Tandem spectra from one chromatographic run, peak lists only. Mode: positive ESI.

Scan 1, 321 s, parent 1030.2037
peakList = [(142.1626, 131), (204.8869, 114), (409.1733, 999), (411.1859, 106), (656.4803, 94), (691.3925, 146), (832.9707, 124), (844.7003, 102), (902.2210, 123), (954.3980, 101)]

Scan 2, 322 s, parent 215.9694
peakList = [(123.0124, 88), (136.0162, 355), (137.0176, 151), (166.9830, 999), (167.0069, 90), (167.9868, 212), (168.9822, 119), (179.9935, 776), (180.9948, 124), (181.9912, 138)]

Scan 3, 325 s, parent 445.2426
peakList = [(101.0593, 246), (111.0441, 686), (113.0583, 130), (129.0516, 273), (155.0698, 958), (156.0711, 158), (173.0788, 999), (217.1068, 424), (346.1601, 164), (445.2373, 221)]

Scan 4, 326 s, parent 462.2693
peakList = [(111.0410, 483), (119.0837, 345), (155.0676, 526), (173.0807, 999), (211.1334, 168), (217.1024, 582), (255.1582, 287), (345.1526, 292), (445.2341, 625), (446.2389, 300)]

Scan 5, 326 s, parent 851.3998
peakList = [(206.9277, 84), (209.1090, 81), (437.1913, 999), (438.1976, 383), (457.1808, 83), (519.1625, 81), (698.0015, 107), (718.3289, 87), (816.3934, 100), (816.4299, 86)]

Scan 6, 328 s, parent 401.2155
peakList = [(101.0615, 259), (155.0660, 999), (159.0059, 181), (173.0784, 402), (273.1692, 216), (283.1064, 181), (309.9770, 167), (354.9587, 190), (373.9680, 327), (393.9670, 203)]

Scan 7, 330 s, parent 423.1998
peakList = [(154.9605, 192), (213.9355, 167), (268.9478, 154), (275.0707, 184), (277.2320, 121), (293.1830, 122), (295.2094, 144), (334.1378, 131), (359.2437, 159), (423.2056, 999)]

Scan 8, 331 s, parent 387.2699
peakList = [(107.0496, 41), (250.8189, 51), (258.1805, 64), (285.0331, 57), (306.0268, 63), (306.1666, 50), (328.1491, 46), (335.1982, 49), (354.1166, 43), (387.2703, 999)]

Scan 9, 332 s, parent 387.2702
peakList = [(160.8938, 73), (177.0665, 131), (184.0960, 96), (237.1206, 78), (248.1189, 80), (253.0764, 75), (270.0491, 78), (340.2100, 95), (385.3348, 87), (387.2696, 999)]

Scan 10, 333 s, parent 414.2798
peakList = [(119.0843, 152), (142.9985, 153), (237.1281, 999), (238.1251, 234), (295.1830, 185), (313.1997, 126), (315.1694, 899), (316.1533, 147), (331.2159, 133), (355.0799, 121)]

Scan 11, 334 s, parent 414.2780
peakList = [(100.1144, 91), (119.0865, 107), (129.0672, 96), (182.0843, 91), (209.1292, 152), (237.1236, 999), (238.1307, 117), (260.8504, 130), (315.1735, 744), (316.1734, 237)]

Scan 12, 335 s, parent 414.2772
peakList = [(100.1131, 117), (201.0587, 115), (209.1290, 140), (237.1264, 999), (239.1223, 102), (295.2030, 180), (315.1682, 196), (315.2081, 145), (316.1721, 200), (339.2222, 169)]

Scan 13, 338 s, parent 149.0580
peakList = [(105.0323, 999), (105.0979, 70), (106.0164, 36), (106.0342, 75), (121.0383, 65), (149.0584, 317)]

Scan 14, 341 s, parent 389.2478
peakList = [(98.9854, 142), (133.1011, 146), (179.0005, 113), (204.9298, 122), (216.0179, 117), (220.1193, 117), (308.8651, 135), (325.2080, 117), (364.2170, 147), (389.2475, 999)]

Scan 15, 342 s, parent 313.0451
peakList = [(121.0999, 321), (132.0415, 601), (136.0182, 167), (147.0681, 999), (148.0694, 154), (149.0582, 576), (177.0841, 186), (225.0685, 186), (280.0605, 198), (281.0209, 153)]

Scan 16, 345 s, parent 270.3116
peakList = [(143.0304, 103), (156.1727, 223), (157.0934, 75), (158.1882, 999), (159.1906, 105), (175.1554, 114), (175.9860, 86), (185.1582, 68)]

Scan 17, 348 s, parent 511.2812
peakList = [(156.0913, 116), (183.1063, 169), (191.0552, 124), (207.1137, 138), (250.7929, 120), (264.7854, 120), (327.0585, 136), (409.0846, 136), (464.8097, 120), (511.2836, 999)]

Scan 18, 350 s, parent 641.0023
peakList = [(255.0556, 230), (310.9921, 222), (365.8085, 257), (500.0033, 266), (507.2295, 242), (534.0712, 284), (582.0181, 275), (602.0279, 999), (637.3107, 225), (641.0065, 473)]

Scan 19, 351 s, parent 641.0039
peakList = [(99.9847, 519), (146.0581, 544), (157.0798, 352), (189.0157, 373), (310.0657, 450), (373.9908, 403), (461.1795, 386), (539.0951, 369), (601.9955, 973), (639.2961, 999)]

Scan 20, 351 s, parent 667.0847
peakList = [(477.9863, 53), (539.9596, 50), (540.0237, 108), (558.0516, 56), (622.0366, 999), (622.1533, 45), (622.9845, 100), (623.0524, 230), (623.1180, 59), (623.9877, 47)]

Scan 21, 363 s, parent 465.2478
peakList = [(136.9283, 121), (140.0045, 106), (160.0379, 91), (258.9711, 89), (265.1383, 94), (303.9724, 77), (344.9261, 68), (357.1845, 95), (383.2230, 161), (465.2436, 999)]

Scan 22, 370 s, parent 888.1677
peakList = [(227.1949, 78), (267.1556, 999), (295.1624, 80), (296.1653, 79), (477.0181, 95), (532.8833, 85), (547.0089, 91), (644.0163, 274), (645.0062, 115), (676.8971, 85)]

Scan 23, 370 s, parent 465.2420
peakList = [(194.9155, 85), (236.9624, 85), (239.0503, 86), (309.1930, 97), (311.0999, 73), (366.1466, 83), (366.9363, 96), (448.2651, 83), (463.4212, 73), (465.2466, 999)]

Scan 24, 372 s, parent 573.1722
peakList = [(170.8544, 130), (177.1186, 173), (225.0825, 161), (250.8177, 114), (310.0899, 115), (331.1742, 122), (371.1696, 181), (428.0064, 122), (436.8091, 140), (573.1740, 999)]

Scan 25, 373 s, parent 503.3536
peakList = [(157.1030, 74), (192.0044, 79), (200.1403, 77), (236.9394, 102), (239.0882, 80), (275.1083, 74), (293.0976, 72), (312.2485, 86), (420.0729, 77), (503.3534, 999)]

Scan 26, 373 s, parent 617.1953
peakList = [(113.0924, 272), (131.0700, 230), (263.1483, 292), (335.0563, 244), (393.9727, 415), (475.9901, 261), (539.9996, 999), (553.9741, 255), (578.1309, 292), (617.1997, 892)]

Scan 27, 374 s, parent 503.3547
peakList = [(144.9804, 120), (163.0928, 129), (181.0918, 115), (192.9779, 190), (223.1174, 127), (380.9404, 151), (381.0894, 117), (383.1231, 122), (419.0071, 118), (503.3548, 999)]

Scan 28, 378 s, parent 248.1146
peakList = [(123.0098, 244), (139.0013, 274), (141.0173, 232), (152.0798, 322), (160.0347, 229), (167.0001, 409), (167.0899, 289), (185.0114, 999), (186.0013, 229), (203.0227, 972)]

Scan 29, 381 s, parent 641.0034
peakList = [(221.0159, 225), (240.1221, 504), (359.2211, 260), (437.2872, 228), (518.0012, 257), (527.9611, 225), (602.0239, 999), (602.9601, 234), (603.0255, 403), (640.9960, 250)]

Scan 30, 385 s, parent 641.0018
peakList = [(129.0681, 348), (177.1132, 420), (178.1185, 343), (197.0974, 463), (255.2306, 381), (443.2480, 386), (443.2901, 386), (602.0234, 999), (602.3456, 381), (641.0005, 396)]

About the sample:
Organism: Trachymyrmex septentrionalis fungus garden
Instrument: maXis
Sample: latitude and longitude as deposited: 34.39 N, 79.00 W; method: reverse phase C18, ESI positive, maXis Q-TOF; extract: dichloromethane-methanol 2:1; material: fungus garden
Dataset: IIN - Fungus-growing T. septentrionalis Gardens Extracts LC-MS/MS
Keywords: Trachymyrmex septentrionalis, Fungus-growing ants
